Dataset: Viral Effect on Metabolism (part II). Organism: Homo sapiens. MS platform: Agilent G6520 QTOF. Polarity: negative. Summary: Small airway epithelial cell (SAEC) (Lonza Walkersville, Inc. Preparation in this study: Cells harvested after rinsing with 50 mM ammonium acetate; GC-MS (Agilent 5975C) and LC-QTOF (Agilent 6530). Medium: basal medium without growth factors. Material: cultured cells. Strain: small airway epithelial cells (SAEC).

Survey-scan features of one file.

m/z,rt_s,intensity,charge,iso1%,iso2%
311.168,299,1.3e3,-,-,-
125.010,299,1.1e3,-,-,-
360.115,300,3.0e3,-,-,-
325.025,300,1.8e3,-,-,-
291.100,300,1.7e3,-,-,-
1167.700,300,1.7e3,1,74,66
326.127,300,1.2e3,-,-,-
390.152,300,1.2e3,-,-,-
318.146,300,1.1e3,-,-,-
130.060,301,2.3e3,-,-,-
444.972,301,2.0e3,-,-,-
127.050,301,1.4e3,-,-,-
287.100,301,1.4e3,-,-,-
194.058,301,1.3e3,-,-,-
159.096,301,1.1e3,-,-,-
397.141,301,1.1e3,-,-,-
621.304,302,2.6e3,1,47,-
234.050,302,1.6e3,-,-,-
794.949,303,2.1e3,-,-,-
351.093,303,1.8e3,-,-,-
407.170,303,1.5e3,-,-,-
258.921,303,1.1e3,-,-,-
432.261,303,1.1e3,-,-,-
530.965,303,1.1e3,-,-,-
115.055,304,2.9e3,-,-,-
365.264,304,1.5e3,-,-,-
318.089,304,1.3e3,-,-,-
265.047,304,1.2e3,-,-,-
176.985,305,1.7e3,-,-,-
244.985,305,1.3e3,-,-,-
275.105,306,2.2e3,-,-,-
263.042,306,2.0e3,-,-,-
142.066,306,1.6e3,-,-,-
334.143,306,1.1e3,-,-,-
261.051,307,3.0e3,-,-,-
205.085,307,1.7e3,-,-,-
307.012,307,1.4e3,-,-,-
188.037,307,1.3e3,-,-,-
374.129,307,1.3e3,-,-,-
205.054,308,2.2e3,-,-,-
644.958,308,1.9e3,-,-,-
840.573,308,1.9e3,1,59,-
347.010,308,1.2e3,-,-,-
276.049,308,1.1e3,-,-,-
230.988,309,3.5e3,-,-,-
594.962,309,1.8e3,-,-,-
842.588,309,1.6e3,1,46,-
283.087,309,1.6e3,-,-,-
447.270,309,1.1e3,-,-,-
115.044,310,3.5e3,-,-,-
330.981,310,2.2e3,-,-,-
838.557,310,1.8e3,-,-,-
304.065,310,1.3e3,-,-,-
571.290,310,1.2e3,-,-,-
380.975,311,2.1e3,-,-,-
816.569,311,1.6e3,1,48,-
834.525,311,1.2e3,-,-,-
414.250,311,1.1e3,-,-,-
263.045,312,1.8e3,-,-,-
836.541,312,1.5e3,1,41,-
598.308,312,1.5e3,-,-,-
248.050,312,1.5e3,-,-,-
480.969,312,1.4e3,-,-,-
307.019,312,1.3e3,-,-,-
269.046,312,1.1e3,-,-,-
341.026,313,1.1e3,-,-,-
344.985,314,1.3e3,-,-,-
269.245,315,1.2e3,-,-,-
571.286,316,1.1e3,-,-,-
130.993,317,2.9e3,-,-,-
291.104,317,1.3e3,-,-,-
423.095,317,1.2e3,-,-,-
289.074,317,1.2e3,-,-,-
694.955,318,1.7e3,-,-,-
255.028,319,1.6e3,-,-,-
188.939,319,1.2e3,-,-,-
344.980,320,1.4e3,-,-,-
194.986,320,1.2e3,-,-,-
352.038,321,1.6e3,-,-,-
232.923,321,1.1e3,-,-,-
808.509,322,2.7e3,1,55,-
220.062,323,1.3e3,-,-,-
607.384,323,1.3e3,-,-,-
115.041,325,3.5e3,-,-,-
134.973,325,1.1e3,-,-,-
330.980,326,2.7e3,-,-,-
257.046,326,1.8e3,-,-,-
366.053,329,1.5e3,-,-,-
225.079,330,3.1e3,-,-,-
581.366,330,1.2e3,-,-,-
415.150,330,1.1e3,-,-,-
783.496,331,1.5e3,-,-,-
746.530,332,2.2e3,-,-,-
192.070,332,1.3e3,-,-,-
307.017,332,1.1e3,-,-,-
135.971,333,1.4e3,-,-,-
607.378,333,1.1e3,1,42,-
782.492,334,2.7e3,-,-,-
233.002,334,1.9e3,-,-,-
188.941,334,1.4e3,-,-,-
257.048,334,1.4e3,-,-,-
372.109,335,1.8e3,-,-,-
248.054,335,1.3e3,-,-,-
122.968,336,2.3e3,-,-,-
394.975,336,1.9e3,-,-,-
301.070,336,1.6e3,-,-,-
271.018,336,1.3e3,-,-,-
718.501,337,1.9e3,1,54,-
365.106,337,1.4e3,-,-,-
780.479,337,1.1e3,-,-,-
263.042,338,1.9e3,-,-,-
234.048,338,1.4e3,-,-,-
269.043,339,1.3e3,-,-,-
414.253,340,1.2e3,-,-,-
174.059,341,2.2e3,-,-,-
136.937,341,1.9e3,-,-,-
265.149,343,1.4e3,-,-,-
289.074,343,1.4e3,-,-,-
969.003,343,1.2e3,-,-,-
285.264,343,1.1e3,-,-,-
416.265,344,1.3e3,-,-,-
263.044,345,1.6e3,-,-,-
136.033,346,1.8e3,-,-,-
137.026,346,1.7e3,-,-,-
291.101,346,1.3e3,-,-,-
138.020,346,1.1e3,-,-,-
287.099,347,1.1e3,-,-,-
366.057,348,1.3e3,-,-,-
121.030,349,1.6e3,-,-,-
203.081,350,1.3e3,-,-,-
174.956,350,1.1e3,-,-,-
448.262,350,1.1e3,-,-,-
233.001,352,2.2e3,-,-,-
183.008,352,1.3e3,-,-,-
265.147,353,1.5e3,-,-,-
269.047,353,1.3e3,-,-,-
242.177,354,1.6e3,-,-,-
234.999,355,1.1e3,-,-,-
138.942,356,1.9e3,-,-,-
289.070,356,1.8e3,-,-,-
188.939,356,1.5e3,-,-,-
248.057,357,1.4e3,-,-,-
352.856,359,1.2e3,-,-,-
194.056,360,1.8e3,-,-,-
194.939,360,1.7e3,-,-,-
344.981,360,1.5e3,-,-,-
275.106,361,1.6e3,-,-,-
301.070,361,1.3e3,-,-,-
416.267,361,1.1e3,-,-,-
366.051,362,1.4e3,-,-,-
287.099,362,1.4e3,-,-,-
432.261,362,1.2e3,-,-,-
165.028,362,1.1e3,-,-,-
255.027,364,2.1e3,-,-,-
503.161,364,1.5e3,-,-,-
192.068,364,1.3e3,-,-,-
327.015,364,1.1e3,-,-,-
180.991,365,2.9e3,-,-,-
194.058,366,1.3e3,-,-,-
116.963,367,2.9e3,-,-,-
305.034,368,2.1e3,-,-,-
115.075,369,3.0e3,-,-,-
257.046,370,1.7e3,-,-,-
607.382,370,1.2e3,-,-,-
414.251,372,1.2e3,-,-,-
204.913,373,1.5e3,-,-,-
433.287,374,1.2e3,-,-,-
98.952,374,1.1e3,-,-,-
258.918,375,1.1e3,-,-,-
347.012,376,1.3e3,-,-,-
307.015,376,1.1e3,-,-,-
176.983,377,1.9e3,-,-,-
265.025,377,1.5e3,-,-,-
117.064,377,1.2e3,-,-,-
334.145,377,1.1e3,-,-,-
303.050,382,1.3e3,-,-,-
232.924,382,1.3e3,-,-,-
307.017,383,1.5e3,-,-,-
291.101,383,1.4e3,-,-,-
165.034,384,1.3e3,-,-,-
433.292,386,1.6e3,-,-,-
194.986,387,1.3e3,-,-,-
327.019,388,1.6e3,-,-,-
117.057,389,2.4e3,-,-,-
132.996,389,1.2e3,-,-,-
444.976,389,1.2e3,-,-,-
158.083,389,1.1e3,-,-,-
339.033,390,2.2e3,-,-,-
192.070,390,1.6e3,-,-,-
132.936,390,1.3e3,-,-,-
276.049,390,1.3e3,-,-,-
325.025,391,3.4e3,-,-,-
253.020,391,2.8e3,-,-,-
242.176,391,1.6e3,-,-,-
303.053,394,1.3e3,-,-,-
594.963,395,1.6e3,-,-,-
194.057,395,1.5e3,-,-,-
365.106,395,1.3e3,-,-,-
465.106,395,1.2e3,-,-,-
263.042,396,2.3e3,-,-,-
